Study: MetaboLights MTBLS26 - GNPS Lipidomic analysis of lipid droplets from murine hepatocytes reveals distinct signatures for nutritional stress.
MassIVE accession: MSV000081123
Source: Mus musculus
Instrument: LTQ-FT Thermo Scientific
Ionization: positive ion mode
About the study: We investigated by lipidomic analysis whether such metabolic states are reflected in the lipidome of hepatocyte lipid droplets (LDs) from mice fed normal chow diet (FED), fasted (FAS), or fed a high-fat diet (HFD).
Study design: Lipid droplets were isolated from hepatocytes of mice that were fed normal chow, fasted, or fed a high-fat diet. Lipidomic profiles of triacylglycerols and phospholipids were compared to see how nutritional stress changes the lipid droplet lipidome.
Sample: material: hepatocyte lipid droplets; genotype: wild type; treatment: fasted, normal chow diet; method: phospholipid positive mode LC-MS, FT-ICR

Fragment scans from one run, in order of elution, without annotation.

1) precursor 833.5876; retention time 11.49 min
186.1101 241
472.2553 185
504.4217 604
505.4601 227
512.4241 122
520.4473 133
522.3493 851
523.4559 409
550.3602 999
551.4496 222
624.5592 236
734.1102 145
773.2867 459
797.6219 259

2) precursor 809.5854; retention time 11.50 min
183.9654 999
184.9602 253
186.0088 101
553.3257 35
624.4258 102

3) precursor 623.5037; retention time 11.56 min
156.9536 135
158.9749 121
169.0232 211
171.0514 189
173.0443 118
180.9907 132
183.0982 176
185.0568 197
197.1262 140
199.0584 137
211.0475 183
239.0681 153
313.2189 999
337.2032 283

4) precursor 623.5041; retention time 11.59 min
154.9829 143
156.9465 138
159.0235 128
169.0978 202
171.0039 188
172.9777 134
181.0098 123
183.0192 201
201.0991 151
211.1618 139
223.0152 133
239.0431 161
313.2628 999
337.2087 229

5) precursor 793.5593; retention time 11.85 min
183.9379 199
623.4024 122
624.4495 695
651.4672 84
652.4172 999

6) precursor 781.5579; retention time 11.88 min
184.0894 999
185.1530 271
495.0943 55
598.4066 35
626.5043 286
639.7686 302
721.2239 138
722.1135 200
722.6484 147

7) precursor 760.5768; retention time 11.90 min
183.9351 999
184.9602 286
185.9682 113

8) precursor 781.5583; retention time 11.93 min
184.0879 999
185.0859 306
503.3183 35
600.3107 176
618.8983 122
625.6728 45
626.5729 121
722.7493 415

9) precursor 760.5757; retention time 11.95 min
183.9482 999
184.9854 277
186.0096 105

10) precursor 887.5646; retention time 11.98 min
269.3030 84
341.2561 152
343.1939 229
627.3958 999
869.3729 90

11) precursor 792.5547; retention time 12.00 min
183.9525 491
482.2777 49
568.3943 37
616.4755 78
623.5212 819
650.6452 48
651.5117 999
694.4510 120

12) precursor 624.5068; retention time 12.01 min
156.9612 145
158.9853 135
169.0107 195
171.0894 167
183.0216 190
185.0517 176
197.0053 142
199.0660 155
201.0847 134
211.0526 145
213.0564 134
239.0534 134
313.2172 999
314.2428 267

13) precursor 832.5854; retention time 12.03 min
186.1333 340
238.1763 76
504.0922 238
520.3489 84
522.3359 368
535.5486 64
550.3945 999
551.2328 136
552.4551 44
567.9403 371
587.4395 91
649.3884 177
747.7177 77
773.4285 283

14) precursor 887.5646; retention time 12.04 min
269.3012 76
341.3864 199
343.2589 210
601.5809 31
627.4078 999
869.3838 108

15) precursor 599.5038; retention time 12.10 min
162.9854 45
175.0430 50
203.1417 48
245.1524 79
263.1474 133
269.1651 65
313.2014 999
317.2305 66
319.1862 230
337.2237 118
339.2279 62
507.3956 48
525.4310 81
543.4048 80

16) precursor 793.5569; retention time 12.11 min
184.0232 285
184.9933 52
623.5914 86
624.3868 919
651.5106 77
652.5487 999

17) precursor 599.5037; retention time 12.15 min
163.0369 61
175.0516 60
203.1093 67
245.1126 88
263.1340 187
269.1471 74
313.2146 999
317.2071 76
319.2015 281
337.2103 128
339.2568 83
507.4756 62
525.5025 89
543.5597 100

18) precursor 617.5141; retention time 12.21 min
373.3341 31
491.3893 38
505.3910 80
507.4270 50
519.3509 85
525.4441 168
533.3402 75
543.4177 130
547.3752 37
561.4422 56
581.4097 44
598.4593 67
599.4605 999

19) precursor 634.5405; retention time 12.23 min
313.3885 53
337.3650 130
599.4910 332
617.4078 999

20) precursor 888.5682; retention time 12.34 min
269.2770 63
342.3588 77
343.3150 147
344.3578 111
626.9103 92
627.4590 257
628.4179 999
870.4564 148

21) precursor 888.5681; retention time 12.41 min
269.2244 63
287.2557 40
341.4213 169
342.2583 96
343.2697 150
344.3479 128
627.4065 320
628.5082 999
870.7569 124

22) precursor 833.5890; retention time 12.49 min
210.0107 82
331.2832 124
333.2918 103
492.4811 84
504.5553 429
505.5027 68
522.2422 999
523.4800 105
531.5403 141
551.3569 484
568.2880 93
573.3796 58
650.5228 157
774.4268 82

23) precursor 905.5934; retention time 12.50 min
283.0957 119
493.4160 45
576.3439 76
577.6705 150
602.5919 168
603.5193 457
604.5737 654
605.6196 999
606.6926 56
630.6373 51
631.5645 405
821.6321 62
845.7866 117
887.6940 572

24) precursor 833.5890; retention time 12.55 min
500.4966 106
504.4604 143
505.5163 262
520.4697 101
522.4628 213
523.5809 559
550.2721 405
551.2916 999
568.3164 154
569.2188 190
649.5898 148
746.4646 156
774.2289 159
814.5980 219

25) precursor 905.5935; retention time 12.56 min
575.4921 136
577.5475 170
602.3987 253
603.4952 523
604.6138 515
605.6280 999
607.6530 116
623.5920 49
631.4944 330
845.8110 88
869.5068 94
887.0818 114
887.7086 385
888.9567 51

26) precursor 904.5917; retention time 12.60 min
283.2641 38
516.1788 32
576.5905 46
601.6727 189
602.4495 166
603.4859 563
604.4686 999
605.5191 173
606.6475 147
630.6168 76
844.7756 61
868.7577 44
886.6136 307

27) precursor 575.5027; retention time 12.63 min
134.9577 156
149.0816 183
161.0207 178
163.0378 206
175.0295 193
237.1045 172
239.1736 328
245.1655 350
263.1392 852
265.2120 157
301.2705 138
313.1915 562
319.1761 999
501.4243 284

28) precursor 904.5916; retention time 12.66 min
576.5161 107
601.5292 81
602.4706 202
603.4324 400
604.4836 999
605.6055 138
606.4872 97
623.5202 49
629.5486 47
630.6265 83
844.5236 88
868.7974 51
886.3809 284
886.9052 137

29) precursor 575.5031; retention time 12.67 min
146.9920 130
149.0006 199
161.0222 153
163.0367 221
175.0145 224
177.0109 117
189.0708 144
239.0514 278
245.1300 335
263.1054 759
301.2228 125
313.1764 524
319.1813 999
501.3944 342

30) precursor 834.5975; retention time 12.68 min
197.9592 150
504.0594 192
506.4688 190
522.2087 544
523.3834 323
524.2372 488
550.3424 999
551.4932 447
552.5312 307
649.5107 542
651.5413 186
718.3964 259
747.0958 208
816.9171 235

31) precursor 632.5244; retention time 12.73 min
258.1297 33
264.0920 62
265.0857 91
275.3185 40
294.3553 50
337.1055 149
342.2809 68
344.3980 36
533.2346 152
565.5801 34
597.4128 204
601.9516 35
614.2899 212
615.4323 999

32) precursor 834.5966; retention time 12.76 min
186.0668 155
504.4334 293
505.4469 327
506.4235 577
522.2232 564
523.3350 813
524.3171 467
550.4291 999
551.4138 757
552.3289 256
649.5009 414
651.4983 436
736.2593 164
747.1293 153

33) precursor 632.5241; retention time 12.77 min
191.0468 80
225.1614 191
234.9054 117
247.2312 46
275.2307 83
287.0420 48
334.8919 180
337.1017 196
341.1281 46
367.7338 82
532.2822 127
557.7644 54
597.3154 46
615.6172 999

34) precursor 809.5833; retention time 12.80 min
183.9656 999
184.9797 228
185.9843 119

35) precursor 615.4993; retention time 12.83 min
301.2451 62
337.2881 57
401.1150 48
431.2441 47
477.3219 49
489.4641 50
503.3523 61
505.4479 121
517.3732 50
523.3898 432
531.4356 56
541.3704 122
557.5283 58
597.4229 999

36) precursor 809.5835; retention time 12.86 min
183.9808 999
184.9836 221
185.9300 109

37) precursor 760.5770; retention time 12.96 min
183.9879 999
184.9632 268
185.9878 131

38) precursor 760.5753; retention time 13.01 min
183.9669 999
184.9963 250
185.9692 130

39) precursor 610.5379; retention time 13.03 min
221.1436 121
226.8510 116
240.0000 48
267.0000 56
305.2727 57
337.3636 47
355.0463 494
521.2260 168
533.3206 253
575.5336 999
593.4417 296

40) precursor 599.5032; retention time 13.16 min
148.9915 160
161.0512 170
162.9860 152
175.0590 219
245.1528 289
263.1640 637
313.2403 966
317.2080 226
319.2188 999
337.1917 529
339.2334 280
507.4336 223
525.4950 348
543.4416 267

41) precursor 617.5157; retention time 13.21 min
359.2755 31
373.3059 30
491.4378 37
505.3508 64
507.4113 39
519.4371 88
525.4199 179
533.3919 59
543.3815 114
547.3376 35
561.4234 38
581.4807 39
598.4417 47
599.4438 999

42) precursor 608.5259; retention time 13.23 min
337.2944 176
496.2576 72
551.1796 38
552.1223 999
573.5328 247
591.3017 328

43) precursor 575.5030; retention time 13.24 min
149.0093 201
161.0139 189
163.0219 219
175.0353 224
189.0283 157
221.0380 143
237.1018 159
239.0540 249
245.1494 320
263.1914 697
265.2733 154
313.2285 654
319.2190 999
501.4292 341

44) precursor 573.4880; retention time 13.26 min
134.9858 258
149.0030 261
163.0020 216
219.0952 289
237.1190 732
245.2832 307
263.1393 645
311.2100 536
313.1776 290
319.1734 999
337.2229 507
481.4192 232
499.4199 450
517.3508 301

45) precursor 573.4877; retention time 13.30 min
135.0010 248
149.0149 334
162.9954 253
175.0436 251
219.0894 250
237.1383 620
245.1077 346
263.1637 829
311.1844 636
313.2093 357
319.2190 999
337.1723 636
499.3607 478
517.4086 338

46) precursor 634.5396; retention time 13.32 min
337.1878 172
599.4505 291
617.4261 999

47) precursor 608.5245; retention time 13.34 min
369.4438 75
390.1057 62
496.3254 264
552.3591 999
573.4419 550
591.3867 333

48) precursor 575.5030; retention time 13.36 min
135.0221 137
149.0041 211
161.0023 124
163.0314 209
175.0473 161
177.1681 115
237.1303 168
239.0777 249
245.1208 288
263.1529 555
265.1661 133
313.2142 524
319.1995 999
501.4579 274

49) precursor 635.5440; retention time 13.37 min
313.1405 69
337.1555 82
338.3590 34
356.3921 59
600.3396 341
604.6166 57
616.9963 120
618.4732 999

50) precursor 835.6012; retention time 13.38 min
207.8888 356
506.2525 602
522.5998 240
524.1288 611
525.3069 589
550.4783 999
551.4387 194
553.4341 707
568.2543 818
649.7030 212
650.6122 272
652.4077 198
747.6830 272
748.6144 338

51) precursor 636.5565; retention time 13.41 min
213.1711 477
261.3286 209
289.1818 48
305.0508 771
337.3679 270
339.3689 719
355.3738 302
391.0767 400
407.0812 501
476.5518 303
601.6393 456
617.8745 162
619.5953 999

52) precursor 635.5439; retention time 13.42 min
221.0720 108
269.0946 89
286.0929 131
307.1626 256
313.2839 72
337.4117 196
338.2164 152
423.0482 203
462.4472 84
542.9235 88
600.0062 131
600.7018 378
616.9888 224
618.5115 999

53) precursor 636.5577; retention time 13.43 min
249.2751 67
281.7863 45
337.1880 628
338.2984 184
339.3235 403
353.1858 115
359.1739 178
381.3085 47
601.5412 318
617.7168 266
618.7039 191
619.4641 999

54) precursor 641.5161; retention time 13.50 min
283.2192 425
285.1871 135
293.0897 152
303.3096 155
311.1973 479
313.3448 198
337.1230 176
339.2856 295
359.2005 367
360.3512 316
423.3680 136
549.5953 380
567.4111 235
623.4627 999

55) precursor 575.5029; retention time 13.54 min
134.9966 145
148.9994 205
161.0443 159
162.9656 177
175.0435 189
237.1261 116
239.0819 269
245.2170 307
263.1660 563
265.2108 113
301.1990 117
313.1970 469
319.2121 999
501.5058 263

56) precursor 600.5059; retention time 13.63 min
161.0052 163
162.9902 177
175.0498 204
245.1727 236
263.1459 619
313.2389 184
319.1922 999
320.1998 422
337.1971 336
338.2213 195
525.4302 240
526.5103 314
543.4240 220
544.4286 266

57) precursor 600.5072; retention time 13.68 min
163.0132 192
175.0383 251
245.1528 295
263.1571 660
264.1333 267
313.2202 194
319.2136 999
320.1931 462
337.1725 344
338.2642 219
525.3922 212
526.4595 257
543.4024 235
544.4598 332

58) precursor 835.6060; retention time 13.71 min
207.9261 135
227.2329 109
506.1101 223
506.7162 165
524.2290 381
525.2288 148
550.2708 999
575.6250 131
628.6068 220
650.3528 122
652.3040 282
694.5104 152
748.2739 138
776.4683 100

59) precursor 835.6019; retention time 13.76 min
198.0918 371
208.1136 185
371.2128 216
507.5196 203
524.3625 287
525.3151 299
525.8813 172
537.4285 223
548.3226 324
550.4537 999
552.3795 136
573.7809 269
628.6323 292
737.5324 309

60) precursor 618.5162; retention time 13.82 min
491.3687 46
505.3804 79
506.4203 40
507.4922 43
519.3719 90
520.4197 55
525.4508 178
526.4506 131
533.4031 67
543.4291 135
544.4257 90
561.3710 43
599.5039 999
600.4947 756

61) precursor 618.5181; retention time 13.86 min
339.3082 40
491.3538 44
505.3861 87
506.3553 49
519.3797 90
520.3843 44
525.4081 165
526.4111 122
533.3782 77
543.4205 119
544.4133 97
561.4783 40
599.4435 999
600.4585 741

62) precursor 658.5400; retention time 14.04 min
310.9846 478
313.3439 999
339.3131 103
385.2241 118
532.4139 150
565.2536 225
623.8748 77
640.2762 339
641.0113 553

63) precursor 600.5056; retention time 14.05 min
163.0666 189
175.0541 194
245.1671 230
263.1565 580
264.1756 254
319.2331 999
320.2162 543
337.1887 333
338.2765 191
508.3639 214
525.4347 239
526.4086 234
543.4179 207
544.4315 270

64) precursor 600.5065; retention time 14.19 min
163.0244 265
175.0653 287
245.1568 370
263.1219 669
264.1595 363
313.2788 267
319.1976 999
320.2392 646
337.2012 430
338.1820 267
339.2540 211
525.4473 215
526.4456 348
544.4308 329

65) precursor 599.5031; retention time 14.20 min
160.9554 170
163.0174 156
175.0739 210
189.0537 123
245.1370 247
263.1383 580
313.2214 306
317.1655 199
319.1833 999
337.2148 437
339.3383 209
507.4301 154
525.4173 346
543.3847 347

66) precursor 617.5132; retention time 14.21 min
261.1304 31
269.1419 32
287.1583 68
313.2154 46
339.2049 36
491.3080 41
505.3554 56
507.3773 40
519.3920 74
525.4550 177
533.3989 51
543.4172 108
561.5574 35
599.4399 999

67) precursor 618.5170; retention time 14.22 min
287.1520 76
313.2325 59
491.3722 54
505.3650 81
507.4678 44
519.4180 94
520.4479 46
525.4333 184
526.4790 101
533.3899 68
543.4201 130
544.4423 66
599.4424 999
600.4312 660

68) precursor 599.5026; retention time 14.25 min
149.0277 180
161.0359 136
163.0307 167
175.0464 189
245.1825 281
263.1394 591
313.1720 322
317.1646 184
319.1900 999
337.2014 453
339.2344 289
507.3901 176
525.4570 392
543.4107 314

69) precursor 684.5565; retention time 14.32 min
266.2969 640
326.3636 52
337.1818 46
339.1880 969
341.1271 133
355.3196 135
387.2071 622
429.0778 999
533.8408 287
586.5455 44
647.5533 316

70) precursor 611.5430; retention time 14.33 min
152.0728 108
251.2121 294
263.0020 109
300.0393 176
313.2634 999
314.3010 511
337.2987 279
340.0921 198
450.4034 176
537.4983 133
576.5690 931
593.4813 228
594.2808 571
594.8456 253

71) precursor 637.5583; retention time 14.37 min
211.1973 92
311.0151 120
327.2026 97
338.2300 377
340.1669 180
363.4123 113
429.4251 124
436.4411 174
448.4277 257
601.6133 210
602.4014 999
603.0864 142
619.6290 109
620.4947 494

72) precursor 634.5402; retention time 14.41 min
313.1904 99
337.2494 178
339.2408 70
599.4460 268
617.4403 999

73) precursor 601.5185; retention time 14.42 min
149.0022 245
163.0005 243
245.1659 376
247.1627 260
263.1260 690
265.1898 765
319.2002 999
320.1805 191
321.2058 189
337.2017 274
339.2207 599
509.4009 265
527.4176 590
545.4123 444

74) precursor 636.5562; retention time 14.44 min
337.2351 341
339.1970 333
600.5286 32
601.4543 999
618.4915 102
619.4196 979

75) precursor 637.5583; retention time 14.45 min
211.0908 168
213.0932 132
222.9194 205
337.3981 277
339.3011 630
354.4089 161
356.9171 130
359.2479 375
368.3365 244
381.3186 145
602.5600 772
618.3372 318
619.1731 449
620.4183 999

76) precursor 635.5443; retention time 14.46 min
245.2629 53
280.9465 57
307.3460 34
313.1152 126
336.3685 87
337.3116 126
338.1936 33
347.2960 32
362.0899 77
380.2406 57
600.2156 131
600.7172 75
616.6354 151
618.3965 999

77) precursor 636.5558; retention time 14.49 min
337.2529 311
339.2242 252
600.4944 42
601.4360 999
618.4583 139
619.4243 958

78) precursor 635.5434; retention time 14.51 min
262.2448 57
264.1399 62
313.2527 135
336.1451 48
337.2743 148
338.1606 56
339.4102 51
341.1633 96
366.3651 104
600.2858 259
600.7936 75
616.7840 75
617.7311 129
618.5303 999

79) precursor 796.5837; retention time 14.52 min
183.9760 859
341.3530 57
627.4268 999
654.4472 70
655.5117 150
737.3152 58

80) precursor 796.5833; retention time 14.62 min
183.9583 583
341.2414 72
627.4435 999
654.5733 46
655.6140 105
737.4124 41

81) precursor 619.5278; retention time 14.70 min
287.2186 49
288.2196 63
313.2094 49
314.2061 54
337.2347 41
339.2303 51
509.4159 46
526.4965 42
527.4496 353
545.4547 245
583.3719 44
600.4543 273
601.4310 999

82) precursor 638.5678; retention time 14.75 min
175.0752 124
309.2682 109
309.8154 143
327.2351 317
337.2238 205
339.1513 327
359.2964 488
367.3934 237
381.4633 112
383.0874 820
602.4553 228
603.1483 999
603.8640 113
621.4777 538

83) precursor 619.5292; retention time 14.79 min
287.1987 61
288.1989 55
313.2102 46
314.2137 48
337.2023 43
339.2458 54
509.4218 59
527.4400 348
545.4166 226
583.4514 47
600.4724 203
601.4348 999

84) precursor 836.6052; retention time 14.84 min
506.2314 267
507.3932 133
522.3316 79
524.5203 438
525.5540 473
526.4808 65
550.3350 301
551.2983 518
552.2928 159
558.0212 67
651.4608 999
652.8174 85
738.4714 348
818.6832 71

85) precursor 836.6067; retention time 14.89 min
311.2525 78
507.4818 231
524.3860 143
525.3749 429
526.6052 102
550.3273 440
551.3980 425
552.2299 92
568.2494 94
569.3801 105
570.2018 90
651.3569 999
652.5188 199
738.7056 348

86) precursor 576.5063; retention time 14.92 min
134.9600 173
149.0201 174
162.9982 208
237.1356 182
239.0538 245
245.1550 339
246.1988 200
263.1450 587
264.1807 431
313.2104 546
314.2116 324
319.1795 999
320.2197 535
502.3812 227

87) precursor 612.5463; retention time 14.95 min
312.2766 97
313.2787 721
314.1901 739
315.3671 248
338.2474 999
339.2542 431
355.1438 198
355.9818 159
458.7282 210
484.3306 67
558.8026 169
576.4612 94
577.4252 978
595.4126 718

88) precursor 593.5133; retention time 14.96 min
245.0924 81
257.1414 76
263.1140 173
311.2062 72
313.1808 636
319.1975 45
337.2112 574
339.4088 62
353.1205 39
501.4921 171
519.5178 49
575.4308 999

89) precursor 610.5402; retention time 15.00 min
263.1421 83
311.1817 72
313.2336 999
330.9964 43
337.2133 614
339.2000 72
575.4205 855
592.9009 151
593.4663 202

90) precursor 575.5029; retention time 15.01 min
135.0967 142
147.0044 127
148.9916 159
163.0012 154
175.0528 138
177.0428 112
189.1773 137
239.0327 215
245.1313 371
263.2452 617
265.1946 170
313.2007 903
319.1946 999
501.4054 194

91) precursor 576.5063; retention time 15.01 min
149.0043 224
163.1083 261
175.0596 197
237.0840 215
239.0246 211
245.2063 336
246.2510 205
263.1393 726
264.1431 292
313.2089 644
314.2184 452
319.1791 999
320.2166 619
502.4194 250
